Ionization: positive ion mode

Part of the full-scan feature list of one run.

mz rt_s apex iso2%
272.133 488 6.0e4 -
406.131 490 1.1e5 -
225.048 490 7.4e4 -
224.113 490 6.9e4 -
246.022 490 6.9e4 -
209.003 490 6.3e4 -
361.123 490 6.2e4 -
93.021 490 4.6e4 -
376.084 491 4.6e5 -
247.128 491 3.6e5 -
137.035 491 2.5e5 -
390.113 491 1.8e5 -
331.044 491 1.1e5 -
156.075 491 8.8e4 -
177.088 491 8.0e4 -
377.099 491 6.1e4 -
228.098 491 6.0e4 -
237.196 491 4.6e4 -
167.045 493 3.8e5 -
413.121 493 4.8e4 -
472.168 494 1.5e5 -
138.079 494 1.1e5 -
462.141 494 1.1e5 -
168.077 494 8.6e4 -
216.050 494 6.6e4 -
417.113 494 4.0e4 -
326.088 496 3.0e5 -
98.984 496 2.5e5 -
140.071 496 2.2e5 -
158.154 496 2.1e5 -
265.103 496 2.0e5 -
248.076 496 2.0e5 -
232.081 496 1.8e5 -
279.118 496 1.6e5 -
163.071 496 1.4e5 -
130.159 496 1.3e5 -
236.150 496 1.2e5 -
382.114 496 1.2e5 -
155.010 496 1.1e5 -
321.092 496 1.1e5 -
326.125 496 1.0e5 -
325.092 496 9.2e4 -
361.207 496 8.7e4 -
378.082 496 8.7e4 -
260.076 496 7.4e4 -
253.111 496 7.1e4 -
187.071 496 6.1e4 -
200.040 496 6.0e4 -
199.037 496 5.8e4 -
479.131 496 5.6e4 -
203.103 497 3.1e5 -
213.016 497 1.3e5 -
438.158 497 1.2e5 -
463.031 497 9.4e4 -
292.114 497 8.8e4 -
788.614 497 8.2e4 -
362.071 497 7.7e4 -
150.076 497 6.2e4 -
241.066 497 6.2e4 -
171.076 497 5.8e4 -
328.104 497 5.7e4 -
233.065 497 4.8e4 -
365.107 497 4.3e4 -
186.076 498 4.6e5 -
337.019 498 2.6e5 -
178.071 498 2.1e5 -
143.045 498 2.0e5 -
336.092 498 1.9e5 -
214.071 498 1.8e5 -
458.076 498 1.6e5 -
407.040 498 1.3e5 -
386.109 498 1.3e5 -
336.077 498 1.3e5 -
412.065 498 1.1e5 -
335.084 498 9.2e4 -
140.011 498 8.8e4 -
429.022 498 8.5e4 -
339.119 498 7.4e4 -
342.048 498 6.9e4 -
315.037 498 6.7e4 -
373.069 498 6.3e4 -
164.995 498 5.0e4 -
98.984 500 4.7e5 -
332.063 500 4.6e5 -
442.116 500 4.5e5 -
319.009 500 4.3e5 -
413.062 500 4.0e5 -
305.110 500 4.0e5 -
295.050 500 3.3e5 -
245.113 500 2.5e5 -
235.062 500 2.0e5 -
279.071 500 1.7e5 -
390.084 500 1.7e5 -
320.097 500 1.6e5 -
411.104 500 1.5e5 -
280.070 500 1.4e5 -
340.104 500 1.3e5 -
200.016 500 1.2e5 -
285.013 500 1.2e5 -
254.069 500 1.1e5 -
244.081 500 1.0e5 -
408.106 500 9.7e4 -
455.045 500 9.5e4 -
450.090 500 9.3e4 -
202.071 500 8.9e4 -
242.087 500 8.7e4 -
159.026 500 7.9e4 -
277.102 500 7.7e4 -
476.087 500 6.8e4 -
356.107 500 6.1e4 -
189.056 500 6.1e4 -
217.051 500 5.4e4 -
311.028 500 4.4e4 -
441.118 501 2.8e5 -
227.102 501 2.4e5 -
256.263 501 2.2e5 -
263.057 501 2.1e5 -
328.087 501 1.6e5 -
220.081 501 1.2e5 -
129.035 501 1.1e5 -
216.086 501 9.7e4 -
334.982 501 9.2e4 -
181.008 501 9.1e4 -
119.034 501 8.8e4 -
472.239 501 8.3e4 -
160.060 501 7.5e4 -
356.117 501 6.5e4 -
217.107 501 6.4e4 -
352.054 501 6.3e4 -
393.100 501 6.3e4 -
154.071 501 6.2e4 -
230.066 501 4.9e4 -
142.086 501 4.9e4 -
159.046 501 4.4e4 -
235.092 503 1.3e5 -
225.090 503 1.1e5 -
472.110 503 9.1e4 -
410.041 503 8.9e4 -
481.042 503 8.7e4 -
369.094 503 7.5e4 -
187.041 503 7.3e4 -
153.066 503 5.1e4 -
122.081 503 4.8e4 -
557.085 503 4.7e4 -
333.092 504 1.8e5 -
349.087 504 1.6e5 -
666.131 504 1.6e5 -
366.139 504 1.1e5 -
447.072 506 2.5e5 -
495.139 507 3.0e5 -
325.030 507 2.8e5 -
332.075 507 2.5e5 -
318.026 507 2.1e5 -
192.086 507 1.9e5 -
230.006 507 1.6e5 -
220.101 507 1.5e5 -
446.074 507 1.5e5 -
410.128 507 1.4e5 -
308.090 507 1.0e5 -
324.034 507 9.6e4 -
190.071 507 9.5e4 -
228.123 507 8.6e4 -
223.092 507 6.5e4 -
189.196 509 4.6e5 -
268.102 509 4.2e5 -
322.106 509 3.0e5 -
162.076 509 2.8e5 -
401.213 509 1.8e5 -
376.065 509 1.6e5 -
346.124 509 1.6e5 -
266.087 509 1.3e5 -
236.113 509 1.2e5 -
232.092 509 1.1e5 -
79.228 509 1.1e5 -
372.094 509 8.6e4 -
275.074 509 7.6e4 -
212.081 509 6.0e4 -
205.068 509 5.8e4 -
221.113 510 3.7e5 -
342.059 510 3.1e5 -
320.078 510 3.0e5 -
319.063 510 1.9e5 -
341.011 510 1.2e5 -
194.102 510 1.0e5 -
303.068 510 8.9e4 -
189.039 510 7.7e4 -
341.063 510 7.6e4 -
295.113 510 7.5e4 -
381.094 510 7.1e4 -
353.099 510 6.5e4 -
162.040 512 3.6e5 -
215.066 512 3.3e5 -
160.024 512 3.2e5 -
158.045 512 3.0e5 -
140.034 512 2.7e5 -
258.044 512 2.7e5 -
231.097 512 2.6e5 -
312.037 512 2.6e5 -
354.083 512 2.5e5 -
202.035 512 2.5e5 -
